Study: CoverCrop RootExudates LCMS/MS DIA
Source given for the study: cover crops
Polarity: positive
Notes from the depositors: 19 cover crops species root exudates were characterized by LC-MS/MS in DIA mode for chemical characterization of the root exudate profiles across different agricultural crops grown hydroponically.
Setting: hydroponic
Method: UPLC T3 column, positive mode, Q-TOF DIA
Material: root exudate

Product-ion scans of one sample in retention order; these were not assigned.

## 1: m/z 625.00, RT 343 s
{"mzs": [84.9601, 149.0237, 201.0471, 207.0667, 223.0883, 237.0767, 238.1600, 240.1755, 241.1774, 252.1754, 255.0903, 265.1078, 279.0947, 285.0766, 419.2619, 420.2336, 427.1979, 463.2881, 466.1945, 469.1109, 475.2507, 479.1545], "intensities": [297, 339, 206, 310, 281, 410, 187, 999, 180, 221, 188, 449, 239, 381, 407, 226, 192, 270, 189, 725, 202, 660]}

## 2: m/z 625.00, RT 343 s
{"mzs": [84.9602, 149.0237, 201.0474, 207.0671, 223.0876, 237.0772, 240.1751, 252.1763, 265.1071, 279.0942, 285.0765, 315.1782, 419.2609, 420.2337, 427.1948, 463.2880, 466.1956, 469.1107, 475.2519, 479.1540, 577.3924, 582.3200], "intensities": [336, 342, 284, 312, 299, 255, 999, 243, 421, 280, 545, 270, 378, 366, 289, 260, 331, 398, 226, 574, 224, 256]}

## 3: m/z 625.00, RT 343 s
{"mzs": [84.9601, 149.0237, 201.0475, 207.0663, 240.1750, 252.1750, 265.1080, 276.1026, 279.0939, 285.0767, 315.1777, 419.2621, 420.2332, 427.1947, 457.2509, 463.2879, 466.1960, 479.1541, 577.3932, 581.8124, 582.3201, 582.8210], "intensities": [353, 492, 273, 381, 999, 319, 435, 313, 331, 812, 411, 375, 504, 557, 306, 309, 604, 621, 270, 294, 605, 294]}

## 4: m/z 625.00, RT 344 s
{"mzs": [84.9599, 149.0235, 207.0663, 234.1134, 240.1751, 252.1751, 265.1079, 276.1029, 279.0945, 285.0761, 315.1783, 419.2612, 420.2333, 427.1941, 457.2502, 463.2877, 466.1947, 479.1544, 577.3936, 581.8104, 582.3206, 582.8224], "intensities": [289, 519, 292, 261, 667, 357, 378, 339, 254, 657, 461, 325, 474, 766, 253, 267, 623, 512, 237, 239, 999, 480]}

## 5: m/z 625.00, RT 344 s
{"mzs": [84.9599, 149.0236, 166.0506, 207.0662, 234.1140, 240.1749, 252.1751, 265.1077, 276.1026, 285.0769, 290.1741, 315.1783, 419.2621, 420.2333, 427.1945, 428.1997, 463.2870, 466.1946, 479.1544, 582.3212, 582.8223, 583.3252], "intensities": [164, 505, 317, 218, 174, 353, 266, 245, 220, 341, 212, 352, 181, 302, 710, 161, 183, 429, 297, 999, 531, 188]}

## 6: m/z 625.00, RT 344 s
{"mzs": [84.9600, 133.0870, 138.0919, 149.0238, 166.0502, 207.0656, 240.1749, 252.1750, 265.1075, 285.0760, 290.1732, 315.1781, 420.2342, 427.1948, 428.1985, 463.2869, 466.1949, 479.1561, 582.3215, 582.8234, 583.3242, 590.3078], "intensities": [124, 133, 107, 485, 387, 124, 196, 187, 153, 148, 173, 230, 153, 540, 109, 116, 214, 197, 999, 525, 194, 117]}

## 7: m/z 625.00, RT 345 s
{"mzs": [133.0865, 138.0918, 149.0236, 166.0501, 207.0663, 240.1751, 248.1292, 252.1751, 265.1082, 278.1733, 290.1729, 315.1784, 316.2271, 427.1945, 463.2884, 466.1946, 479.1548, 582.3220, 582.8234, 583.3249, 589.3107, 590.3077], "intensities": [110, 169, 530, 508, 114, 162, 116, 142, 111, 127, 168, 215, 104, 352, 99, 101, 124, 999, 529, 195, 97, 115]}

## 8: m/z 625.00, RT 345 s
{"mzs": [84.9600, 110.0970, 121.0291, 133.0872, 138.0918, 149.0237, 166.0501, 207.0655, 240.1750, 248.1290, 252.1752, 278.1730, 290.1728, 315.1781, 427.1948, 463.2873, 479.1577, 582.3219, 582.8234, 583.3253, 589.3117, 590.3088], "intensities": [123, 119, 147, 136, 375, 822, 849, 133, 203, 175, 163, 263, 169, 292, 245, 134, 118, 999, 537, 191, 166, 130]}

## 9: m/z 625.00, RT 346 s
{"mzs": [84.9601, 110.0964, 121.0287, 138.0915, 149.0236, 166.0501, 207.0657, 240.1749, 248.1286, 252.1747, 278.1729, 279.0936, 279.2059, 290.1728, 315.1779, 427.1936, 463.2870, 582.3214, 582.8222, 583.3253, 589.3104, 618.4562], "intensities": [125, 168, 146, 495, 848, 999, 128, 208, 224, 159, 392, 116, 144, 133, 374, 122, 139, 620, 328, 146, 187, 143]}

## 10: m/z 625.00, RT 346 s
{"mzs": [83.0859, 84.9601, 110.0970, 121.0286, 138.0916, 149.0235, 166.0500, 201.0468, 240.1748, 248.1289, 252.1744, 277.1416, 278.1726, 279.0928, 279.2058, 315.1777, 442.2451, 463.2881, 582.3218, 582.8224, 589.3103, 618.4563], "intensities": [132, 147, 205, 140, 641, 874, 999, 136, 257, 215, 197, 153, 477, 139, 271, 517, 185, 145, 404, 179, 174, 146]}

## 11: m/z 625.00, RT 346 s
{"mzs": [84.9597, 110.0966, 138.0916, 149.0234, 162.0918, 166.0500, 201.0466, 207.0658, 240.1750, 248.1289, 252.1755, 261.1970, 277.1412, 278.1728, 279.0932, 279.2062, 315.1780, 439.1941, 442.2455, 463.2874, 582.3226, 589.3118], "intensities": [205, 215, 721, 809, 215, 999, 160, 160, 354, 221, 282, 171, 258, 540, 166, 447, 833, 175, 291, 221, 221, 160]}

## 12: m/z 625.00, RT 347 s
{"mzs": [84.9599, 91.0545, 138.0916, 149.0237, 162.0915, 166.0504, 201.0472, 207.0660, 240.1750, 247.1693, 252.1747, 261.1957, 265.1799, 277.1414, 278.1729, 279.0937, 279.2063, 283.1897, 315.1780, 439.1934, 442.2448, 463.2878], "intensities": [215, 145, 455, 563, 166, 530, 178, 187, 347, 235, 312, 143, 335, 268, 328, 198, 424, 210, 999, 203, 262, 245]}

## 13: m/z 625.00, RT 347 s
{"mzs": [84.9601, 120.0088, 138.0914, 149.0235, 166.0506, 201.0468, 240.1752, 247.1700, 252.1744, 265.1799, 277.1414, 278.1732, 279.0942, 279.2064, 283.1905, 315.1783, 316.1814, 403.1440, 439.1953, 441.2127, 463.2882, 475.2513], "intensities": [205, 174, 225, 290, 253, 182, 331, 330, 262, 431, 195, 171, 201, 271, 285, 999, 147, 171, 173, 180, 211, 151]}

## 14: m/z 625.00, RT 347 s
{"mzs": [84.9601, 120.0085, 149.0236, 201.0473, 224.1433, 240.1750, 244.2060, 247.1697, 252.1749, 265.1796, 277.1419, 279.0946, 279.2078, 283.1913, 303.2064, 315.1782, 316.1823, 403.1420, 441.2122, 463.2883, 475.2512, 519.2787], "intensities": [223, 176, 214, 188, 149, 296, 146, 291, 279, 379, 143, 195, 186, 261, 151, 999, 153, 160, 172, 236, 149, 256]}

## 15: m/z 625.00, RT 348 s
{"mzs": [84.9603, 120.0083, 149.0235, 201.0471, 221.1285, 224.1431, 240.1755, 244.2058, 247.1694, 252.1755, 265.1796, 279.0937, 283.1899, 303.2067, 315.1783, 316.1825, 463.2883, 475.2512, 513.1366, 519.2773, 581.3491, 604.3320], "intensities": [247, 165, 206, 211, 265, 175, 286, 195, 209, 241, 293, 215, 216, 407, 999, 147, 272, 154, 160, 460, 162, 267]}

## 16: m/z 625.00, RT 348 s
{"mzs": [84.9602, 149.0238, 201.0474, 221.1289, 222.1280, 238.1599, 240.1759, 244.2059, 252.1747, 265.1794, 279.0933, 299.0919, 303.2072, 315.1776, 375.1920, 463.2886, 513.1368, 519.2780, 581.3508, 603.8253, 604.3323, 604.8351], "intensities": [283, 260, 267, 536, 349, 204, 335, 272, 260, 190, 250, 190, 827, 999, 194, 306, 284, 574, 213, 205, 539, 288]}

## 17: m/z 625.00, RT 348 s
{"mzs": [84.9598, 133.0864, 139.0505, 149.0238, 221.1289, 222.1285, 240.1752, 244.2065, 252.1748, 279.0938, 299.0920, 303.2070, 304.2105, 315.1780, 442.2457, 463.2877, 479.2637, 513.1369, 519.2780, 581.3512, 604.3336, 604.8356], "intensities": [210, 155, 166, 234, 636, 540, 252, 237, 164, 151, 172, 999, 210, 599, 200, 204, 168, 280, 386, 163, 709, 353]}

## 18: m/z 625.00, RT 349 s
{"mzs": [84.9600, 139.0508, 149.0240, 221.1290, 222.1289, 223.1328, 240.1755, 244.2064, 299.0915, 303.2071, 304.2109, 315.1784, 347.2319, 418.2955, 442.2452, 463.2883, 479.2639, 513.1370, 519.2773, 604.3346, 604.8364, 605.3378], "intensities": [148, 167, 207, 614, 663, 167, 198, 209, 159, 999, 195, 371, 158, 152, 212, 159, 176, 248, 185, 880, 444, 184]}

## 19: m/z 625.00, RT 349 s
{"mzs": [84.9600, 133.0869, 139.0503, 149.0239, 221.1288, 222.1288, 223.1323, 240.1750, 244.2064, 252.1750, 303.2074, 304.2100, 315.1785, 347.2309, 418.2943, 442.2456, 463.2868, 479.2629, 513.1370, 604.3344, 604.8364, 605.3366], "intensities": [134, 162, 166, 212, 592, 796, 192, 172, 215, 166, 989, 190, 236, 157, 182, 278, 160, 155, 310, 999, 546, 210]}

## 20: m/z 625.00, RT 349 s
{"mzs": [84.9602, 133.0867, 139.0508, 149.0237, 221.1288, 222.1286, 223.1336, 240.1756, 244.2065, 252.1744, 303.2075, 304.2112, 315.1783, 418.2940, 442.2456, 454.2411, 463.2888, 513.1376, 604.3350, 604.8367, 605.3371, 611.3248], "intensities": [168, 152, 147, 218, 536, 876, 202, 176, 358, 174, 890, 175, 183, 199, 317, 141, 189, 458, 999, 536, 189, 150]}

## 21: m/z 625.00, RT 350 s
{"mzs": [84.9603, 149.0237, 201.0470, 221.1285, 222.1284, 223.1321, 240.1750, 244.2067, 246.2429, 252.1748, 279.0942, 303.2072, 418.2961, 442.2453, 454.2397, 463.2897, 479.1531, 513.1374, 604.3347, 604.8374, 605.3398, 611.3251], "intensities": [220, 269, 166, 501, 999, 231, 235, 769, 252, 246, 186, 766, 223, 367, 185, 255, 196, 692, 852, 505, 196, 230]}

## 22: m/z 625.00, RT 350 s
{"mzs": [84.9602, 149.0237, 201.0473, 207.0659, 221.1289, 222.1286, 240.1755, 244.2065, 246.2434, 252.1750, 265.1078, 279.0939, 303.2069, 442.2458, 454.2416, 463.2885, 479.1533, 513.1376, 519.2786, 604.3347, 604.8375, 611.3236], "intensities": [231, 236, 189, 192, 304, 690, 277, 999, 483, 270, 187, 201, 428, 298, 219, 246, 264, 637, 185, 466, 248, 187]}

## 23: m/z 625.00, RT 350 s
{"mzs": [84.9601, 149.0241, 201.0473, 207.0663, 221.1288, 222.1286, 240.1752, 244.2068, 245.2095, 246.2436, 252.1751, 265.1078, 279.0939, 303.2080, 442.2469, 454.2410, 463.2876, 464.2601, 479.1533, 513.1370, 519.2782, 604.3336], "intensities": [223, 240, 194, 211, 193, 411, 314, 999, 166, 681, 252, 234, 182, 258, 192, 191, 245, 212, 278, 449, 235, 194]}

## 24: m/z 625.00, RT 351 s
{"mzs": [84.9600, 149.0242, 201.0471, 207.0660, 222.1284, 238.1601, 240.1748, 244.2064, 245.2102, 246.2431, 252.1746, 256.2061, 265.1074, 279.0939, 303.2082, 454.2413, 463.2872, 464.2587, 479.1529, 507.3150, 513.1374, 519.2775], "intensities": [317, 340, 237, 297, 320, 209, 451, 999, 184, 841, 388, 205, 311, 262, 165, 208, 345, 340, 381, 185, 360, 345]}

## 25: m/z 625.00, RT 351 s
{"mzs": [84.9603, 98.9846, 149.0239, 201.0470, 207.0660, 221.0755, 222.1279, 234.1272, 238.1605, 240.1758, 244.2060, 246.2432, 252.1754, 256.2062, 265.1077, 279.0948, 363.1424, 463.2880, 464.2592, 479.1525, 507.3152, 519.2764], "intensities": [488, 284, 517, 344, 440, 270, 292, 364, 289, 599, 914, 999, 610, 298, 442, 384, 318, 521, 545, 537, 284, 437]}

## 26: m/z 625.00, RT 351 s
{"mzs": [84.9600, 98.9840, 114.0917, 149.0240, 201.0474, 207.0670, 221.0756, 234.1281, 238.1600, 240.1758, 244.2066, 246.2433, 252.1752, 256.2072, 265.1081, 279.0948, 363.1423, 463.2869, 464.2614, 479.1533, 507.3153, 519.2772], "intensities": [757, 484, 345, 878, 656, 625, 529, 781, 452, 938, 860, 999, 993, 421, 648, 667, 805, 796, 925, 805, 515, 649]}

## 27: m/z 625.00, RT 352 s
{"mzs": [84.9602, 98.9848, 114.0922, 149.0238, 201.0474, 207.0658, 221.0761, 234.1281, 238.1592, 240.1756, 244.2061, 246.2437, 252.1749, 256.2062, 265.1075, 279.0938, 363.1411, 463.2864, 464.2594, 479.1529, 507.3127, 519.2774], "intensities": [774, 511, 376, 914, 588, 665, 470, 785, 501, 834, 708, 501, 992, 467, 586, 678, 999, 816, 644, 781, 485, 699]}

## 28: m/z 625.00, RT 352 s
{"mzs": [84.9601, 98.9841, 133.0864, 149.0236, 152.0630, 201.0470, 207.0656, 221.0750, 234.1279, 238.1599, 240.1751, 244.2063, 252.1752, 256.2072, 265.1069, 279.0945, 363.1415, 413.2142, 463.2874, 479.1537, 507.3131, 519.2780], "intensities": [628, 403, 327, 921, 312, 543, 593, 322, 599, 516, 712, 483, 857, 442, 521, 611, 999, 421, 759, 713, 435, 641]}

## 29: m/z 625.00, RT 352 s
{"mzs": [84.9602, 133.0869, 149.0235, 201.0476, 207.0661, 210.1271, 222.1275, 234.1282, 238.1591, 240.1748, 244.2067, 252.1759, 256.2058, 265.1083, 279.0952, 363.1420, 413.2153, 425.2200, 463.2876, 479.1528, 507.3129, 519.2787], "intensities": [521, 298, 849, 472, 476, 249, 267, 316, 415, 795, 402, 668, 335, 479, 503, 999, 371, 237, 629, 562, 380, 679]}

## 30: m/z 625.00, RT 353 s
{"mzs": [84.9600, 114.0922, 133.0867, 149.0237, 201.0470, 207.0660, 210.1278, 222.1288, 238.1599, 240.1752, 244.2064, 252.1751, 256.2062, 265.1077, 279.0944, 363.1421, 413.2148, 463.2874, 464.2614, 479.1544, 507.3135, 519.2780], "intensities": [492, 224, 349, 799, 504, 499, 234, 297, 329, 979, 378, 540, 290, 440, 491, 999, 310, 555, 232, 505, 348, 601]}

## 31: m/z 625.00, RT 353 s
{"mzs": [84.9602, 133.0866, 149.0237, 201.0470, 207.0655, 222.1283, 238.1589, 240.1754, 241.1778, 244.2060, 252.1750, 256.2061, 265.1077, 279.0954, 363.1422, 413.2156, 463.2881, 464.2581, 479.1536, 501.2758, 507.3139, 519.2781], "intensities": [426, 347, 689, 299, 387, 290, 206, 999, 201, 312, 499, 238, 352, 389, 806, 226, 460, 273, 402, 269, 305, 500]}

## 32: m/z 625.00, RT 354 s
{"mzs": [84.9601, 114.0921, 133.0869, 149.0241, 201.0465, 207.0658, 222.1279, 240.1752, 241.1769, 244.2060, 252.1757, 256.2071, 265.1092, 279.0943, 363.1417, 389.2502, 463.2882, 464.2589, 479.1549, 501.2764, 507.3139, 519.2782], "intensities": [413, 210, 346, 551, 335, 362, 226, 999, 222, 347, 481, 270, 302, 296, 648, 250, 413, 541, 314, 382, 286, 430]}

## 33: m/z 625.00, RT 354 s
{"mzs": [84.9600, 133.0866, 149.0237, 201.0474, 207.0656, 240.1753, 244.2063, 252.1750, 256.2070, 265.1083, 279.0946, 363.1429, 389.2486, 454.2411, 463.2878, 464.2598, 464.7609, 479.1551, 501.2768, 507.3129, 519.2769, 563.3048], "intensities": [505, 330, 506, 381, 403, 999, 378, 482, 278, 297, 383, 555, 312, 306, 451, 823, 337, 395, 585, 306, 378, 398]}

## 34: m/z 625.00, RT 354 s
{"mzs": [84.9602, 133.0867, 149.0232, 201.0473, 207.0652, 240.1750, 244.2064, 252.1752, 256.2074, 265.1086, 279.0933, 363.1418, 389.2496, 454.2411, 463.2870, 464.2599, 464.7609, 479.1538, 501.2764, 507.3135, 519.2786, 563.3035], "intensities": [446, 237, 370, 326, 324, 639, 317, 409, 262, 245, 331, 279, 347, 575, 316, 999, 374, 300, 382, 297, 284, 616]}

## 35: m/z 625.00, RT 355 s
{"mzs": [84.9604, 133.0874, 149.0235, 201.0475, 207.0657, 240.1751, 244.2068, 252.1751, 256.2065, 265.1082, 279.0948, 389.2496, 406.3036, 454.2409, 455.2427, 464.2590, 464.7603, 479.1534, 501.2759, 507.3132, 557.1639, 563.3041], "intensities": [416, 241, 376, 312, 321, 544, 312, 371, 265, 287, 340, 331, 315, 911, 254, 999, 393, 298, 260, 256, 258, 762]}

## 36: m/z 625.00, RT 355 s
{"mzs": [84.9603, 149.0239, 201.0474, 207.0663, 238.1593, 240.1753, 244.2062, 252.1758, 256.2065, 265.1068, 279.0948, 389.2512, 397.1271, 406.3043, 454.2416, 455.2436, 464.2582, 464.7611, 479.1535, 507.3138, 557.1631, 563.3038], "intensities": [321, 320, 245, 251, 180, 345, 276, 321, 229, 166, 241, 283, 201, 286, 999, 226, 618, 282, 184, 193, 509, 545]}

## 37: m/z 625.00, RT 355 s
{"mzs": [84.9601, 149.0236, 201.0475, 207.0658, 240.1746, 244.2063, 252.1751, 256.2068, 279.0945, 347.2702, 363.1433, 389.2505, 397.1279, 406.3040, 451.1860, 454.2415, 455.2434, 464.2588, 519.2781, 557.1639, 558.1670, 563.3044], "intensities": [320, 362, 265, 254, 329, 265, 351, 225, 256, 223, 199, 312, 226, 265, 239, 999, 237, 384, 194, 911, 231, 332]}

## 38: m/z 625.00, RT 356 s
{"mzs": [84.9602, 135.0809, 149.0238, 201.0470, 207.0667, 240.1754, 244.2065, 252.1754, 256.2062, 279.0943, 317.1844, 347.2697, 363.1422, 369.1525, 389.2510, 451.1852, 454.2409, 464.2592, 486.2698, 519.2787, 557.1631, 558.1661], "intensities": [236, 167, 314, 208, 245, 259, 208, 320, 177, 242, 314, 252, 168, 189, 266, 330, 551, 159, 174, 175, 999, 265]}

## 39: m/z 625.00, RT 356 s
{"mzs": [84.9603, 135.0806, 149.0240, 201.0469, 207.0661, 240.1759, 244.2057, 252.1757, 256.2062, 279.0953, 317.1841, 347.2695, 363.1426, 369.1525, 389.2514, 421.3067, 451.1851, 454.2409, 486.2724, 519.2775, 557.1633, 558.1671], "intensities": [188, 132, 253, 148, 169, 196, 155, 210, 134, 164, 360, 244, 143, 162, 209, 146, 418, 215, 132, 145, 999, 250]}

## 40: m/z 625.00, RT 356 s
{"mzs": [84.9602, 135.0813, 149.0238, 201.0470, 207.0659, 240.1749, 244.2071, 252.1749, 256.2058, 279.0939, 317.1841, 347.2698, 363.1426, 389.2509, 421.3071, 451.1846, 452.1889, 486.2716, 519.2781, 528.3528, 557.1633, 558.1668], "intensities": [142, 101, 179, 128, 140, 148, 115, 174, 109, 127, 376, 286, 125, 215, 187, 503, 123, 107, 124, 91, 999, 257]}

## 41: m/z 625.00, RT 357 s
{"mzs": [84.9600, 149.0237, 201.0480, 207.0665, 234.1131, 240.1756, 244.2061, 252.1756, 254.1914, 256.2063, 279.0952, 317.1840, 347.2703, 363.1419, 389.2509, 421.3078, 451.1851, 452.1884, 519.2789, 528.3534, 557.1638, 558.1669], "intensities": [92, 118, 80, 100, 80, 107, 71, 115, 87, 81, 88, 263, 239, 81, 176, 190, 477, 113, 98, 78, 999, 258]}

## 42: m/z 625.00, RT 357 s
{"mzs": [84.9600, 149.0239, 201.0469, 207.0660, 234.1137, 240.1756, 244.2063, 252.1752, 254.1911, 256.2065, 279.0943, 317.1841, 347.2694, 363.1424, 389.2516, 403.2299, 421.3058, 451.1843, 452.1880, 519.2777, 557.1630, 558.1661], "intensities": [81, 95, 60, 72, 66, 73, 60, 91, 98, 71, 61, 174, 174, 68, 181, 54, 145, 384, 93, 79, 999, 262]}

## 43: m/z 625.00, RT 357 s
{"mzs": [84.9599, 149.0236, 201.0478, 207.0665, 240.1752, 244.2062, 252.1750, 254.1909, 256.2066, 279.0945, 317.1833, 347.2701, 363.1421, 389.2506, 421.3059, 451.1844, 452.1874, 507.3143, 513.1378, 519.2787, 557.1631, 558.1663], "intensities": [85, 96, 63, 68, 74, 63, 100, 142, 81, 76, 107, 140, 61, 230, 111, 301, 72, 58, 65, 64, 999, 272]}

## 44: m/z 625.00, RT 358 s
{"mzs": [84.9601, 149.0237, 201.0468, 207.0663, 240.1749, 244.2063, 252.1756, 254.1910, 256.2066, 279.0938, 317.1840, 347.2698, 363.1427, 389.2512, 390.2550, 403.2304, 421.3062, 451.1837, 507.3137, 513.1367, 557.1632, 558.1666], "intensities": [117, 132, 95, 90, 115, 97, 118, 246, 109, 101, 74, 100, 71, 399, 76, 85, 87, 234, 81, 148, 999, 269]}

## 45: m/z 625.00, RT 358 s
{"mzs": [84.9597, 149.0242, 201.0472, 207.0663, 240.1754, 244.2064, 252.1759, 254.1915, 256.2061, 279.0941, 334.2738, 366.2253, 389.2510, 390.2548, 403.2304, 451.1854, 507.3138, 513.1369, 523.2902, 557.1637, 558.1666, 563.3044], "intensities": [193, 194, 169, 144, 208, 193, 223, 479, 220, 162, 159, 176, 776, 145, 183, 200, 163, 405, 181, 999, 267, 146]}

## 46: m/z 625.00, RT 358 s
{"mzs": [84.9600, 91.0547, 149.0237, 201.0469, 207.0660, 240.1752, 244.2063, 252.1759, 254.1908, 256.2057, 279.0946, 334.2743, 366.2252, 389.2513, 390.2557, 403.2299, 486.2704, 507.3142, 513.1373, 523.2900, 557.1636, 563.3042], "intensities": [279, 228, 220, 236, 183, 274, 269, 301, 486, 236, 251, 297, 507, 999, 195, 217, 265, 176, 695, 300, 530, 228]}

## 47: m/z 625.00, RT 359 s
{"mzs": [84.9602, 149.0236, 152.1073, 201.0468, 207.0668, 240.1746, 244.2066, 252.1758, 254.1917, 256.2068, 279.0942, 334.2744, 366.2254, 369.1531, 389.2515, 390.2554, 403.2308, 486.2727, 513.1375, 523.2910, 557.1646, 563.3047], "intensities": [215, 180, 262, 176, 180, 229, 214, 289, 337, 217, 193, 268, 738, 185, 999, 193, 177, 369, 573, 275, 169, 206]}

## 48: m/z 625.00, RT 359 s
{"mzs": [84.9598, 149.0238, 152.1073, 201.0469, 207.0658, 240.1753, 244.2072, 252.1780, 254.1914, 256.2062, 279.0944, 366.2257, 367.2280, 389.2516, 390.2544, 403.2305, 486.2721, 486.7745, 507.3144, 513.1385, 551.3415, 563.3047], "intensities": [141, 126, 232, 119, 100, 122, 119, 241, 140, 131, 127, 695, 142, 999, 200, 117, 313, 133, 110, 193, 98, 121]}

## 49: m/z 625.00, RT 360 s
{"mzs": [84.9603, 149.0239, 152.1070, 201.0471, 207.0657, 240.1749, 244.2073, 252.1759, 254.1913, 256.2060, 279.0952, 366.2259, 367.2281, 389.2518, 390.2548, 403.2313, 441.2107, 486.2726, 486.7745, 507.3142, 519.2793, 563.3046], "intensities": [109, 107, 148, 89, 97, 78, 90, 186, 101, 104, 97, 466, 93, 999, 186, 104, 92, 213, 102, 83, 73, 99]}

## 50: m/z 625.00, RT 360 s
{"mzs": [84.9601, 149.0237, 152.1073, 201.0472, 207.0658, 240.1756, 244.2064, 252.1766, 254.1903, 256.2061, 279.0936, 366.2250, 389.2513, 390.2546, 403.2302, 441.2096, 486.2715, 486.7739, 507.3142, 519.2772, 563.3049, 607.3304], "intensities": [95, 113, 83, 70, 98, 63, 77, 190, 91, 89, 95, 244, 999, 185, 77, 155, 131, 63, 63, 66, 101, 70]}

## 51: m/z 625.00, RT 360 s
{"mzs": [84.9602, 149.0236, 201.0474, 207.0663, 238.1601, 244.2072, 252.1756, 254.1911, 256.2066, 279.0945, 366.2252, 389.2515, 390.2549, 403.2299, 441.2100, 453.2111, 486.2708, 507.3141, 519.2803, 528.3531, 563.3040, 607.3311], "intensities": [91, 129, 67, 98, 59, 68, 177, 87, 82, 73, 112, 999, 196, 70, 253, 61, 73, 69, 74, 90, 123, 108]}

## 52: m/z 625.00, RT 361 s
{"mzs": [84.9602, 149.0238, 201.0474, 207.0660, 238.1591, 252.1754, 254.1906, 256.2061, 279.0933, 291.1579, 389.2513, 390.2548, 403.2291, 424.1736, 441.2098, 442.2128, 453.2111, 507.3130, 519.2782, 528.3533, 563.3040, 607.3304], "intensities": [80, 132, 66, 83, 58, 136, 74, 68, 64, 90, 999, 185, 62, 60, 310, 65, 73, 59, 61, 114, 132, 122]}

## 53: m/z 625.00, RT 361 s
{"mzs": [84.9600, 149.0236, 207.0659, 234.1171, 238.1596, 244.2066, 252.1754, 254.1906, 256.2071, 279.0943, 291.1574, 389.2512, 390.2550, 418.3041, 424.1733, 441.2097, 442.2139, 453.2112, 507.3140, 528.3544, 563.3042, 607.3300], "intensities": [61, 127, 74, 51, 49, 55, 105, 55, 61, 54, 101, 999, 194, 56, 146, 274, 56, 81, 54, 92, 116, 91]}

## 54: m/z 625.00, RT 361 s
{"mzs": [84.9602, 149.0237, 201.0478, 207.0659, 234.1142, 252.1754, 279.0945, 291.1576, 389.2516, 390.2548, 418.3049, 424.1740, 425.1778, 441.2101, 442.2139, 453.2111, 471.1842, 507.3142, 528.3530, 563.3047, 601.1900, 607.3311], "intensities": [52, 102, 45, 60, 63, 71, 47, 106, 999, 176, 79, 236, 58, 230, 50, 83, 56, 54, 50, 80, 74, 51]}

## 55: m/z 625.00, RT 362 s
{"mzs": [84.9604, 135.0813, 149.0237, 207.0658, 234.1138, 252.1752, 279.0946, 291.1576, 389.2513, 390.2546, 418.3046, 424.1735, 425.1771, 441.2102, 453.2097, 465.2007, 471.1844, 507.3149, 548.2773, 563.3040, 601.1898, 602.1942], "intensities": [48, 42, 95, 48, 94, 59, 47, 113, 999, 191, 85, 373, 84, 186, 80, 54, 96, 47, 44, 63, 205, 62]}

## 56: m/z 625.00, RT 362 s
{"mzs": [84.9602, 135.0810, 149.0235, 207.0660, 234.1138, 252.1750, 291.1568, 389.2512, 390.2551, 418.3039, 424.1732, 425.1773, 428.3264, 441.2092, 453.2095, 465.2009, 471.1840, 507.3136, 548.2772, 563.3042, 601.1899, 602.1928], "intensities": [47, 51, 81, 46, 125, 49, 102, 999, 192, 78, 494, 115, 42, 112, 68, 74, 142, 45, 46, 54, 424, 122]}

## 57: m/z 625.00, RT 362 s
{"mzs": [135.0808, 149.0240, 207.0659, 234.1134, 252.1753, 266.1754, 281.1002, 291.1579, 389.2517, 390.2549, 418.3043, 424.1738, 425.1776, 441.2104, 453.2109, 465.2008, 471.1844, 548.2775, 563.3040, 601.1901, 602.1942, 603.1956], "intensities": [59, 77, 42, 145, 49, 56, 52, 85, 999, 187, 51, 572, 133, 62, 64, 77, 198, 43, 52, 694, 208, 45]}

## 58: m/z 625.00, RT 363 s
{"mzs": [84.9598, 135.0810, 149.0239, 234.1131, 256.2063, 266.1750, 281.1007, 291.1580, 299.1097, 389.2510, 390.2546, 424.1732, 425.1767, 453.2094, 465.2002, 471.1838, 472.1873, 545.3023, 563.3039, 601.1893, 602.1932, 603.1956], "intensities": [44, 52, 66, 119, 41, 67, 65, 51, 41, 999, 196, 463, 111, 60, 64, 222, 44, 45, 55, 929, 259, 62]}

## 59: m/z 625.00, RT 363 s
{"mzs": [84.9600, 149.0237, 201.0477, 222.1289, 234.1137, 256.2072, 266.1758, 281.1007, 346.3213, 389.2515, 390.2552, 424.1739, 425.1776, 453.2115, 471.1841, 508.2859, 545.3039, 563.3047, 601.1901, 602.1939, 603.1967, 617.1642], "intensities": [36, 52, 34, 53, 65, 34, 51, 50, 35, 865, 157, 260, 62, 49, 170, 44, 39, 45, 999, 294, 68, 34]}

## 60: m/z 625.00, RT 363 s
{"mzs": [149.0237, 222.1285, 234.1145, 252.1756, 254.1916, 256.2063, 266.1754, 281.1010, 346.3228, 389.2514, 390.2549, 424.1740, 425.1779, 453.2109, 471.1848, 508.2862, 563.3047, 601.1898, 601.4376, 602.1934, 603.1956, 617.1629], "intensities": [41, 59, 26, 23, 36, 26, 28, 32, 40, 664, 124, 102, 24, 30, 89, 44, 28, 999, 35, 292, 68, 35]}
